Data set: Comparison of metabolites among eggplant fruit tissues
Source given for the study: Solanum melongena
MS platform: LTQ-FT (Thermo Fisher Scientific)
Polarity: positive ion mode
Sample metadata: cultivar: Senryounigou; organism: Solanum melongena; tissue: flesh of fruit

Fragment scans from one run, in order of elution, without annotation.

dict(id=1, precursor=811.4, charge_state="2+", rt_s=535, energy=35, ions=[(1221.5,62),(1165.6,76),(1164.6,172),(1065.6,66),(793.4,85),(788.1,147),(737.6,130),(736.7,1000),(723.0,87),(722.4,63),(681.1,112),(680.1,403),(666.6,59),(665.9,98)])

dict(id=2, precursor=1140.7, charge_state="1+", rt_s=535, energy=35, ions=[(1123.8,64),(1122.7,198),(1121.7,482),(1084.8,64),(1083.7,208),(1082.7,411),(1081.6,1000),(1053.5,51),(1010.7,31)])

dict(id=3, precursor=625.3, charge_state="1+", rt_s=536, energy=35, ions=[(608.3,471),(607.4,1000),(594.4,102),(593.4,143),(450.3,54),(448.3,41),(415.4,41),(414.4,112),(413.2,556),(411.5,63),(396.4,65),(395.4,200),(381.1,66),(195.2,85)])

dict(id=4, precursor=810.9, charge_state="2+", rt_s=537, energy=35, ions=[(1221.7,136),(1165.6,161),(1164.5,245),(1065.5,110),(793.9,92),(788.1,196),(737.6,202),(736.7,1000),(727.8,101),(722.8,182),(681.1,101),(680.1,773),(666.7,144),(665.9,101)])

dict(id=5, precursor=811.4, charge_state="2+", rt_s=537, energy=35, ions=[(1221.6,70),(1165.6,134),(1164.6,192),(1065.4,100),(793.6,102),(788.1,201),(737.7,201),(736.6,1000),(723.0,100),(722.4,87),(680.5,384),(679.8,284),(666.9,82),(666.1,143)])

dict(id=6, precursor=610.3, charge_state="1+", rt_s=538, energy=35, ions=[(578.5,74),(577.4,252),(449.3,226),(448.3,1000),(436.3,118),(434.3,35),(398.3,269),(397.2,987),(395.3,32),(368.2,100),(366.4,63),(365.4,178),(236.2,90),(195.2,172)])

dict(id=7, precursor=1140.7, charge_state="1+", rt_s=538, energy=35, ions=[(1124.7,42),(1123.8,101),(1122.7,223),(1121.6,402),(1112.9,61),(1111.8,67),(1084.8,49),(1083.7,241),(1082.6,712),(1081.7,1000),(1054.8,20),(1053.6,29),(1010.5,53),(879.9,24)])

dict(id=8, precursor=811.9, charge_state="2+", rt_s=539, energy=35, ions=[(1221.6,116),(1165.6,169),(1164.6,277),(1065.5,123),(793.6,122),(788.2,328),(738.1,103),(737.1,893),(736.4,1000),(727.7,132),(722.7,208),(680.6,467),(679.8,525),(666.1,267)])

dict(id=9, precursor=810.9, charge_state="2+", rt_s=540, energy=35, ions=[(1221.6,89),(1165.6,109),(1164.5,186),(1065.5,69),(793.2,82),(788.3,146),(737.6,181),(736.7,1000),(728.0,70),(723.1,115),(722.4,70),(681.1,97),(680.1,527),(666.1,155)])

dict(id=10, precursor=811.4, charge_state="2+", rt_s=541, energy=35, ions=[(1222.7,57),(1221.6,77),(1165.6,124),(1164.6,180),(1065.7,78),(994.5,60),(788.6,96),(787.9,110),(737.6,185),(736.7,1000),(722.7,189),(681.1,115),(680.1,610),(666.1,168)])

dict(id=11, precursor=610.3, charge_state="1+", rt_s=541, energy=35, ions=[(592.4,38),(578.4,63),(577.4,219),(449.3,193),(448.3,853),(436.2,145),(398.3,218),(397.3,1000),(368.3,102),(366.3,34),(365.3,137),(236.2,77),(224.3,39),(195.2,148)])

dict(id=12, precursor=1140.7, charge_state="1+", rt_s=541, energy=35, ions=[(1124.7,27),(1123.7,95),(1122.6,205),(1121.7,364),(1112.4,22),(1111.5,34),(1084.7,48),(1083.7,180),(1082.6,521),(1081.6,1000),(1053.6,36),(1012.0,23),(1010.6,38),(879.6,31)])

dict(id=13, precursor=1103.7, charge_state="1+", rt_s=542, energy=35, ions=[(1084.7,126),(1083.7,289),(1044.6,246),(1043.4,261),(892.6,105),(891.9,78),(859.4,82),(667.4,90),(666.4,374),(665.4,1000),(647.4,182),(607.5,106),(486.4,157),(485.6,92)])

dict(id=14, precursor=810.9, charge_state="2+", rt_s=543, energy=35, ions=[(1222.7,59),(1221.6,77),(1165.6,90),(1164.7,202),(1065.5,70),(793.7,47),(788.2,167),(737.7,121),(736.7,1000),(722.7,118),(680.5,297),(679.8,262),(667.0,56),(666.1,188)])

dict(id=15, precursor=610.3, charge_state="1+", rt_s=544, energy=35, ions=[(592.3,36),(578.3,78),(577.3,244),(450.3,38),(449.2,255),(448.2,920),(436.2,162),(398.4,266),(397.3,1000),(368.3,116),(366.4,30),(365.2,130),(236.3,79),(195.2,175)])

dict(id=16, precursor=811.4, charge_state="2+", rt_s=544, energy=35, ions=[(1221.6,82),(1165.7,150),(1164.6,176),(793.2,84),(788.2,174),(737.6,242),(736.6,1000),(727.8,77),(723.2,110),(722.4,89),(681.0,107),(680.1,608),(666.6,87),(665.9,84)])

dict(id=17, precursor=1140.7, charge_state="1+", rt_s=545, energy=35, ions=[(1124.8,47),(1123.7,119),(1122.7,268),(1121.6,450),(1084.7,84),(1083.7,236),(1082.7,599),(1081.6,1000),(1054.8,25),(1053.8,52),(1011.6,27),(1010.7,49)])

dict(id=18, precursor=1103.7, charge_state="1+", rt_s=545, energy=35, ions=[(1084.7,145),(1083.6,220),(1045.5,82),(1044.5,259),(1043.5,338),(893.5,97),(892.5,145),(667.4,81),(666.4,341),(665.4,1000),(648.4,98),(647.4,240),(486.3,161),(485.4,97)])

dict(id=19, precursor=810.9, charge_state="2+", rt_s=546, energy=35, ions=[(1222.6,93),(1221.6,110),(1165.7,169),(1164.7,161),(1065.5,90),(793.2,118),(788.3,144),(737.6,156),(736.7,1000),(723.6,96),(722.6,166),(680.6,475),(679.9,329),(666.2,207)])

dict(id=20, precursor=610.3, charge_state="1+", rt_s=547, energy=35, ions=[(592.4,51),(578.3,65),(577.3,239),(450.4,38),(449.4,240),(448.3,956),(436.2,99),(398.3,233),(397.3,1000),(368.3,108),(366.3,47),(365.3,120),(236.2,93),(195.1,158)])

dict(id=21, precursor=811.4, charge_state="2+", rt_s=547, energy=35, ions=[(1221.6,87),(1165.6,105),(1164.6,209),(1065.6,55),(994.5,60),(793.7,66),(789.1,93),(788.2,169),(737.6,180),(736.6,1000),(722.6,115),(681.0,92),(680.1,705),(665.9,162)])

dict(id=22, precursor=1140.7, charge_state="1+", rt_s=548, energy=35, ions=[(1124.6,25),(1123.6,82),(1122.7,253),(1121.6,344),(1112.7,25),(1111.7,29),(1084.5,42),(1083.8,193),(1082.7,530),(1081.7,1000),(1081.0,48),(1053.6,30),(1011.6,28),(1010.5,89)])

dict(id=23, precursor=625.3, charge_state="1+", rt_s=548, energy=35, ions=[(609.6,28),(608.5,412),(607.3,1000),(593.4,112),(522.0,31),(450.1,34),(414.4,58),(413.2,374),(411.4,67),(395.3,172),(382.4,39),(381.2,74),(363.3,29),(195.2,34)])

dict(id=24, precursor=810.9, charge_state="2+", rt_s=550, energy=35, ions=[(1221.7,104),(1165.6,128),(1164.6,199),(1065.6,94),(788.2,115),(737.6,223),(736.6,1000),(727.7,78),(723.2,104),(722.4,76),(681.0,143),(680.1,647),(666.7,127),(665.8,112)])

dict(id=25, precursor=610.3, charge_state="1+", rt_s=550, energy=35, ions=[(578.3,82),(577.4,237),(450.3,40),(449.4,211),(448.2,1000),(436.3,136),(399.3,40),(398.3,247),(397.2,1000),(368.2,113),(366.3,50),(365.2,144),(236.1,70),(195.1,131)])

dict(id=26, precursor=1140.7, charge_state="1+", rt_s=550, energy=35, ions=[(1123.7,90),(1122.7,217),(1121.7,394),(1111.7,20),(1084.7,67),(1083.6,229),(1082.6,537),(1081.6,1000),(1054.7,39),(1053.7,53),(1011.7,35),(1010.6,51),(897.4,20)])

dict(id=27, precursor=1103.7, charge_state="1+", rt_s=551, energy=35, ions=[(1084.6,140),(1083.7,170),(1044.6,174),(1043.4,397),(892.4,91),(667.5,77),(666.4,339),(665.4,1000),(647.3,223),(607.4,115),(536.2,62),(487.3,58),(486.3,61),(485.4,89)])

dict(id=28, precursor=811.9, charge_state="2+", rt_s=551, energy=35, ions=[(1221.6,90),(1165.6,101),(1164.6,207),(1065.5,85),(794.1,62),(793.2,96),(788.2,188),(737.6,259),(736.6,1000),(723.1,73),(722.4,92),(681.0,112),(680.1,672),(665.9,112)])

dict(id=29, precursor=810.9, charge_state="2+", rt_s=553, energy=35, ions=[(1222.7,66),(1221.5,65),(1165.7,131),(1164.6,212),(1065.6,93),(793.2,72),(788.1,161),(737.6,193),(736.6,1000),(727.7,52),(722.7,159),(681.1,104),(680.1,699),(666.1,109)])

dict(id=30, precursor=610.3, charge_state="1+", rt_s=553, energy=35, ions=[(592.4,47),(578.3,87),(577.3,232),(449.3,230),(448.2,897),(436.3,100),(398.3,252),(397.2,1000),(395.2,40),(368.2,104),(366.3,41),(365.2,127),(236.3,86),(195.1,163)])

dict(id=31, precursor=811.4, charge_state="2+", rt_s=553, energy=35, ions=[(1222.6,74),(1221.6,82),(1165.7,126),(1164.6,172),(1065.6,90),(994.6,55),(788.2,186),(737.6,201),(736.6,1000),(727.7,51),(722.6,155),(681.1,143),(680.1,572),(666.1,179)])

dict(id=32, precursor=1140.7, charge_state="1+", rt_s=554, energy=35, ions=[(1123.7,102),(1122.6,225),(1121.7,419),(1112.8,21),(1084.7,100),(1083.7,214),(1082.7,590),(1081.7,1000),(1053.7,35),(1011.7,26),(1010.5,84),(915.6,27)])

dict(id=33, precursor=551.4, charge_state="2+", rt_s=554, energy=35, ions=[(989.6,141),(988.5,262),(859.4,210),(780.3,109),(779.4,557),(778.4,943),(665.5,72),(632.6,89),(536.4,99),(495.0,147),(438.3,166),(325.3,84),(324.2,1000),(210.2,143)])

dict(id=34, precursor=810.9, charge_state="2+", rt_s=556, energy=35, ions=[(1221.6,132),(1165.6,161),(1164.6,292),(1065.5,128),(793.3,95),(788.7,153),(788.0,173),(737.2,1000),(736.4,838),(727.6,93),(722.7,276),(680.6,465),(679.9,550),(666.2,334)])

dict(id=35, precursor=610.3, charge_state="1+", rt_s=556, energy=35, ions=[(578.3,90),(577.3,199),(449.3,226),(448.3,1000),(436.2,109),(399.4,47),(398.3,219),(397.3,884),(396.6,85),(368.3,69),(366.3,35),(365.2,126),(236.2,68),(195.1,137)])

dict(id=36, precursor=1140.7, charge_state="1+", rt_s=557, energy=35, ions=[(1124.9,28),(1123.8,80),(1122.7,186),(1121.7,298),(1111.7,43),(1084.8,47),(1083.7,195),(1082.7,467),(1081.6,1000),(1053.6,28),(1012.7,22),(1011.6,36),(897.5,22)])

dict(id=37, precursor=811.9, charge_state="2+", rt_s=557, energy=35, ions=[(1222.7,98),(1221.6,139),(1165.5,194),(1164.5,265),(1065.5,165),(793.7,104),(788.6,207),(787.9,187),(737.1,987),(736.4,1000),(722.7,215),(681.0,172),(680.1,962),(666.1,329)])

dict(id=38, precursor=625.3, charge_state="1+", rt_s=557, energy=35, ions=[(609.5,43),(608.5,396),(607.3,1000),(594.4,102),(593.4,203),(437.4,30),(415.4,26),(414.4,135),(413.3,726),(411.4,108),(396.4,58),(395.3,167),(381.3,43),(195.2,40)])

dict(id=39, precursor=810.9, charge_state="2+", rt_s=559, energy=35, ions=[(1221.7,88),(1165.7,103),(1164.7,153),(1065.5,83),(788.7,71),(788.0,78),(738.2,55),(737.5,268),(736.6,1000),(728.3,54),(722.6,218),(680.9,138),(680.1,573),(666.1,224)])

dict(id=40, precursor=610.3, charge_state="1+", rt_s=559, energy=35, ions=[(592.4,38),(578.4,77),(577.3,253),(449.3,210),(448.3,967),(436.3,139),(398.3,231),(397.2,1000),(368.2,110),(366.3,47),(365.2,128),(236.1,70),(195.1,136),(174.2,40)])

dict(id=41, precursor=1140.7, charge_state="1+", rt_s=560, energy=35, ions=[(1123.7,82),(1122.7,173),(1121.7,381),(1113.7,26),(1112.9,22),(1111.7,22),(1084.7,42),(1083.7,194),(1082.7,474),(1081.6,1000),(1054.8,22),(1053.8,21),(1011.8,24),(1010.6,61)])

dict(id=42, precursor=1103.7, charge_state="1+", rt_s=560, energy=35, ions=[(1084.8,79),(1083.6,235),(1045.5,91),(1044.4,209),(1043.4,310),(893.5,80),(892.5,124),(667.5,88),(666.3,297),(665.3,1000),(647.3,217),(607.4,110),(486.4,81),(485.4,80)])

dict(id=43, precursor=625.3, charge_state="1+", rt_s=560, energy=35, ions=[(608.3,401),(607.3,1000),(605.2,21),(594.4,59),(593.3,69),(450.2,31),(415.3,25),(414.4,74),(413.2,456),(411.1,51),(396.5,34),(395.3,240),(381.4,46),(309.3,21)])

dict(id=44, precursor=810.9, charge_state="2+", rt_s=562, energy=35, ions=[(1222.6,63),(1221.6,83),(1165.6,128),(1164.7,246),(1065.6,104),(793.2,69),(788.1,186),(737.5,252),(736.6,1000),(722.8,183),(681.1,153),(680.1,599),(666.9,56),(666.1,234)])

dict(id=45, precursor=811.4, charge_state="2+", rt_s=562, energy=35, ions=[(1221.7,165),(1166.6,110),(1165.6,153),(1164.6,362),(1065.6,180),(793.1,127),(788.7,168),(787.9,130),(737.1,1000),(736.4,924),(722.7,260),(680.6,572),(679.9,524),(666.2,312)])

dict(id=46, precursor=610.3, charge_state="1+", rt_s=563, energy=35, ions=[(578.4,65),(577.3,272),(450.4,46),(449.3,201),(448.3,853),(436.2,112),(398.3,231),(397.3,1000),(395.3,34),(368.3,100),(366.3,54),(365.3,100),(236.2,73),(195.1,156)])

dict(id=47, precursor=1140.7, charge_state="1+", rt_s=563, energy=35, ions=[(1124.7,48),(1123.7,83),(1122.7,213),(1121.6,488),(1111.7,27),(1084.7,21),(1083.7,174),(1082.7,504),(1081.6,1000),(1054.7,48),(1053.7,46),(1011.6,31),(1010.5,45),(914.6,26)])

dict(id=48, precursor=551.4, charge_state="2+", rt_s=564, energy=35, ions=[(989.6,139),(988.4,135),(874.4,88),(860.5,65),(859.3,100),(780.5,63),(779.4,425),(778.4,1000),(720.3,65),(536.5,58),(495.5,84),(325.3,161),(324.3,583),(211.2,67)])

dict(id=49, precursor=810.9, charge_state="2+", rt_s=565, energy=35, ions=[(1222.7,137),(1221.6,159),(1165.5,184),(1164.6,412),(1065.5,175),(994.6,97),(788.6,187),(787.9,168),(737.1,954),(736.4,1000),(722.6,255),(681.1,248),(680.1,892),(666.1,258)])

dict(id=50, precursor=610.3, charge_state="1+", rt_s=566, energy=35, ions=[(578.3,67),(577.3,217),(450.3,31),(449.3,232),(448.2,926),(436.1,141),(399.2,41),(398.3,254),(397.3,1000),(368.3,121),(366.3,37),(365.3,150),(236.1,91),(195.1,194)])

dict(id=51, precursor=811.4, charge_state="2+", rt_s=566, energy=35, ions=[(1222.6,61),(1221.6,60),(1165.6,118),(1164.6,168),(1066.6,67),(1065.5,74),(793.3,54),(788.1,200),(737.7,195),(736.7,1000),(722.7,143),(681.1,68),(680.1,466),(666.2,145)])

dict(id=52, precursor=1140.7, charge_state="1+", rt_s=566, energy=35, ions=[(1124.8,60),(1123.8,115),(1122.8,206),(1121.7,312),(1084.7,69),(1083.7,267),(1082.6,562),(1081.6,1000),(1054.5,23),(1053.7,39),(1038.2,22),(1010.5,49),(914.5,20)])

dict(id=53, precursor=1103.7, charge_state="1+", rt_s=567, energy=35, ions=[(1084.7,140),(1083.6,96),(1045.7,70),(1044.6,205),(1043.6,342),(892.5,129),(834.5,66),(666.3,439),(665.3,1000),(647.4,175),(608.5,62),(607.4,109),(486.3,112),(485.5,152)])

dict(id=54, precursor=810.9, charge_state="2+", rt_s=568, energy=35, ions=[(1221.6,116),(1165.5,125),(1164.6,208),(793.3,83),(788.7,122),(787.9,85),(737.6,255),(736.6,1000),(723.0,135),(722.4,107),(681.1,147),(680.0,648),(666.6,91),(665.8,139)])

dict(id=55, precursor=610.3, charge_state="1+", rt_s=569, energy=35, ions=[(578.3,79),(577.4,213),(450.3,49),(449.3,241),(448.3,915),(436.3,115),(398.3,290),(397.2,1000),(395.4,40),(368.3,100),(366.3,44),(365.3,157),(236.2,68),(195.1,171)])

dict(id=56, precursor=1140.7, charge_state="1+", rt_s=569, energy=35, ions=[(1123.9,99),(1122.9,197),(1121.7,411),(1111.7,30),(1084.7,60),(1083.7,251),(1082.6,659),(1081.6,1000),(1077.9,26),(1054.6,49),(1053.7,44),(1012.8,20),(1010.7,85),(915.6,23)])

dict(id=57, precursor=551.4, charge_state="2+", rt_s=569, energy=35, ions=[(989.5,130),(988.4,205),(860.7,74),(859.6,134),(780.3,62),(779.5,382),(778.4,1000),(720.3,146),(494.9,132),(390.2,87),(325.4,120),(324.3,796),(211.2,52),(210.3,84)])

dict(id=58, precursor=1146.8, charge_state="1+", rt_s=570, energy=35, ions=[(1102.6,154),(1101.5,1000),(1100.6,46),(1084.8,22),(1083.9,28),(1043.7,106),(876.2,23),(665.3,63)])

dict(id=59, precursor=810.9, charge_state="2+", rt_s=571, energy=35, ions=[(1221.6,76),(1165.6,76),(1164.6,179),(793.2,66),(788.6,88),(787.9,112),(737.6,205),(736.7,1000),(727.8,84),(723.1,115),(722.4,91),(681.1,83),(680.1,512),(666.0,167)])

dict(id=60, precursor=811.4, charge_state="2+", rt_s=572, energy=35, ions=[(1221.7,103),(1165.6,130),(1164.6,182),(1065.6,104),(994.6,67),(793.2,59),(788.2,153),(737.7,165),(736.7,1000),(727.8,67),(722.7,169),(681.2,103),(680.1,629),(666.0,161)])

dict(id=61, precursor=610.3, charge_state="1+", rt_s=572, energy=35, ions=[(578.4,96),(577.3,253),(449.4,224),(448.3,1000),(436.3,155),(399.5,37),(398.3,228),(397.2,973),(368.3,132),(366.3,46),(365.2,118),(236.2,63),(224.3,39),(195.3,156)])

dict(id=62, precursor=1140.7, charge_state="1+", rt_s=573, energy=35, ions=[(1124.7,33),(1123.8,92),(1122.6,205),(1121.6,309),(1111.6,30),(1084.7,82),(1083.7,167),(1082.7,541),(1081.6,1000),(1054.8,48),(1053.6,27),(1010.7,45),(914.6,21)])

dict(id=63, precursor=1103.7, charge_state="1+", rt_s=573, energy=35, ions=[(1084.6,184),(1083.6,202),(1045.6,81),(1044.5,280),(1043.5,298),(892.4,139),(667.3,92),(666.3,400),(665.4,1000),(648.4,87),(647.3,263),(607.4,69),(486.3,136),(485.3,117)])

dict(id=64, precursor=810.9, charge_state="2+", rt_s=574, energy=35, ions=[(1222.6,60),(1221.6,73),(1165.6,118),(1164.6,167),(1065.6,83),(789.0,69),(788.1,214),(737.6,148),(736.6,1000),(722.6,153),(681.1,125),(680.1,593),(666.5,100),(665.9,115)])

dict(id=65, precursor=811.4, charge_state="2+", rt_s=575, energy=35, ions=[(1221.6,71),(1165.5,113),(1164.5,180),(1066.6,64),(1065.6,59),(788.1,152),(737.6,207),(736.6,1000),(727.6,63),(722.7,145),(680.5,323),(679.8,392),(667.0,67),(666.2,165)])

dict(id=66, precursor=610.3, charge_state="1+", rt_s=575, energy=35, ions=[(592.5,34),(578.4,71),(577.3,218),(449.2,258),(448.3,1000),(436.2,142),(398.3,226),(397.3,898),(368.3,148),(366.3,53),(365.3,120),(236.3,79),(224.2,42),(195.2,149)])

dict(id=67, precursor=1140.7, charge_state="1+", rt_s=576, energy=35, ions=[(1124.7,41),(1123.7,124),(1122.8,202),(1121.6,390),(1112.7,27),(1111.8,25),(1084.6,81),(1083.6,192),(1082.7,631),(1081.7,1000),(1056.1,33),(1054.6,48),(1011.6,36),(1010.7,73)])

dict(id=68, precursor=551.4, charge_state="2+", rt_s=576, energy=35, ions=[(989.6,103),(988.4,316),(859.5,130),(780.3,68),(779.4,474),(778.3,1000),(649.3,68),(536.5,95),(495.0,79),(438.0,99),(390.1,86),(325.2,138),(324.2,694),(211.1,66)])

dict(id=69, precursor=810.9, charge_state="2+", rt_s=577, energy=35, ions=[(1222.7,99),(1221.5,152),(1165.6,201),(1164.6,297),(1065.5,132),(793.2,102),(788.2,238),(738.1,99),(737.1,1000),(736.4,895),(722.7,135),(681.1,193),(680.1,992),(666.1,244)])

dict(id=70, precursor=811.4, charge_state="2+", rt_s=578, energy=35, ions=[(1221.5,178),(1165.5,202),(1164.6,269),(1065.5,135),(994.5,80),(793.6,99),(788.1,272),(737.1,955),(736.4,757),(722.6,212),(681.1,173),(680.1,1000),(666.7,159),(665.9,134)])

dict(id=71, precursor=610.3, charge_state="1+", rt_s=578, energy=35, ions=[(578.4,87),(577.3,230),(450.3,48),(449.3,251),(448.3,980),(436.2,155),(398.3,272),(397.3,1000),(396.7,52),(368.3,110),(366.3,43),(365.2,123),(236.3,61),(195.1,158)])

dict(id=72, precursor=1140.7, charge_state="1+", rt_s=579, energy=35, ions=[(1123.6,116),(1122.6,168),(1121.7,395),(1111.7,37),(1084.8,65),(1083.8,244),(1082.7,546),(1081.6,1000),(1053.7,49),(1011.6,27),(1010.5,31),(897.5,28)])

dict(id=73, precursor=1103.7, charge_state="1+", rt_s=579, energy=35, ions=[(1084.7,129),(1083.6,204),(1044.6,293),(1043.4,305),(892.3,163),(745.4,74),(667.5,81),(666.3,370),(665.3,1000),(647.3,206),(607.4,112),(486.4,112),(485.4,140),(339.2,69)])

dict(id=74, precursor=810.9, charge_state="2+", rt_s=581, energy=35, ions=[(1222.5,56),(1221.6,101),(1165.6,147),(1164.6,169),(1066.5,67),(1065.5,78),(793.6,49),(788.2,141),(737.6,193),(736.6,1000),(722.7,126),(681.0,156),(680.1,604),(666.1,195)])

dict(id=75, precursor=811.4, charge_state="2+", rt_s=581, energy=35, ions=[(1221.6,69),(1165.6,110),(1164.6,167),(1065.5,81),(793.5,101),(788.1,160),(737.6,197),(736.6,1000),(723.7,54),(722.6,185),(681.0,146),(680.1,643),(666.6,87),(665.8,57)])

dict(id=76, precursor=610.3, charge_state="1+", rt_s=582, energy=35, ions=[(578.4,70),(577.3,248),(450.4,39),(449.3,203),(448.3,1000),(436.2,143),(399.4,36),(398.4,250),(397.3,968),(368.2,104),(366.3,43),(365.2,128),(236.3,72),(195.1,139)])

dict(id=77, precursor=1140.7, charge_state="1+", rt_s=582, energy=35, ions=[(1123.7,80),(1122.8,237),(1121.7,352),(1085.1,29),(1084.5,45),(1083.6,239),(1082.7,575),(1081.7,1000),(1081.1,26),(1054.8,37),(1011.8,47),(1010.7,34),(993.0,24),(915.7,22)])

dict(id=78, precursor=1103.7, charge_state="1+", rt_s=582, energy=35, ions=[(1084.8,124),(1083.7,237),(1045.6,72),(1044.5,140),(1043.5,241),(892.4,132),(891.5,79),(666.4,335),(665.3,1000),(648.3,86),(647.4,173),(486.4,118),(485.4,96),(339.2,90)])

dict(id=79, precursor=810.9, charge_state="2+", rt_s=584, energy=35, ions=[(1221.7,173),(1165.6,170),(1164.6,258),(1066.6,95),(1065.6,211),(793.7,109),(788.6,146),(787.9,131),(737.1,1000),(736.4,948),(722.7,229),(680.6,548),(679.9,604),(666.2,283)])

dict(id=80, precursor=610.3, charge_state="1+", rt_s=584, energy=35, ions=[(578.3,67),(577.3,250),(449.3,265),(448.3,1000),(437.2,45),(436.2,125),(434.4,39),(413.4,38),(398.3,261),(397.2,930),(368.2,107),(365.3,150),(236.3,69),(195.2,177)])

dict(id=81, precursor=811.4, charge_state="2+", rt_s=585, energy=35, ions=[(1221.7,97),(1165.5,161),(1164.6,270),(1066.6,113),(1065.5,134),(793.2,173),(788.2,329),(737.1,922),(736.4,847),(727.7,112),(722.6,239),(681.1,141),(680.1,1000),(666.1,194)])

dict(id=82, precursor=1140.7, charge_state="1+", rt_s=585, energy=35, ions=[(1124.9,40),(1123.6,93),(1122.7,299),(1121.7,479),(1111.7,57),(1084.7,76),(1083.7,226),(1082.6,689),(1081.6,1000),(1054.7,21),(1010.5,68),(914.7,44)])

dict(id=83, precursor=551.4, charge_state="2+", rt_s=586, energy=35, ions=[(990.4,91),(989.5,147),(988.5,158),(859.6,145),(780.5,83),(779.4,272),(778.4,1000),(720.5,94),(632.5,71),(536.4,74),(438.1,88),(325.4,73),(324.3,601),(210.3,76)])

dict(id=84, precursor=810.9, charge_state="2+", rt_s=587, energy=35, ions=[(1221.6,115),(1165.6,146),(1164.6,150),(1065.6,60),(793.1,57),(788.9,59),(788.1,115),(737.6,184),(736.6,1000),(722.7,88),(681.0,146),(680.1,526),(667.1,60),(666.2,173)])

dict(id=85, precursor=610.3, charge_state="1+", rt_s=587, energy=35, ions=[(578.3,72),(577.3,222),(450.3,39),(449.3,220),(448.3,966),(436.3,126),(399.3,43),(398.3,264),(397.2,1000),(368.3,61),(366.3,38),(365.3,139),(236.2,70),(195.2,161)])

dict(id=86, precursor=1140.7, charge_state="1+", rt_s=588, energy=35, ions=[(1124.8,21),(1123.6,124),(1122.6,347),(1121.6,444),(1111.9,65),(1084.9,85),(1083.7,262),(1082.6,655),(1081.7,1000),(1054.8,55),(1053.5,47),(1011.7,21),(1010.6,40),(801.7,32)])

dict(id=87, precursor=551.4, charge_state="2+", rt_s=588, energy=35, ions=[(989.6,76),(988.5,131),(860.4,65),(779.4,333),(778.3,1000),(720.3,84),(632.8,106),(495.3,117),(438.7,71),(412.5,65),(381.0,55),(325.3,96),(324.3,574),(211.1,74)])

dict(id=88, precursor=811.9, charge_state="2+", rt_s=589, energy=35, ions=[(1222.6,65),(1221.7,69),(1165.5,117),(1164.6,142),(1066.6,51),(1065.5,81),(788.2,179),(737.7,262),(736.7,1000),(722.7,141),(681.0,96),(680.1,484),(666.6,84),(665.8,88)])

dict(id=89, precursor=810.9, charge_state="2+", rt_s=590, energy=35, ions=[(1222.7,48),(1221.6,65),(1165.6,87),(1164.6,178),(1065.6,57),(793.3,116),(788.1,157),(737.7,228),(736.7,1000),(722.6,153),(681.1,109),(680.1,557),(666.6,104),(665.9,103)])

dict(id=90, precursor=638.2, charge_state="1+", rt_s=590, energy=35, ions=[(620.8,246),(602.8,278),(488.7,482),(471.1,150),(470.4,245),(454.7,356),(436.6,117),(430.8,265),(418.7,99),(323.0,1000),(298.9,936),(281.1,280),(272.7,159),(255.1,292)])

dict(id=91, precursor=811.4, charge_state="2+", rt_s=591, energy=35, ions=[(1222.7,61),(1221.6,76),(1165.6,96),(1164.5,183),(1065.6,79),(793.3,68),(789.2,53),(788.2,136),(737.6,198),(736.7,1000),(722.6,129),(680.6,324),(679.8,349),(666.1,155)])
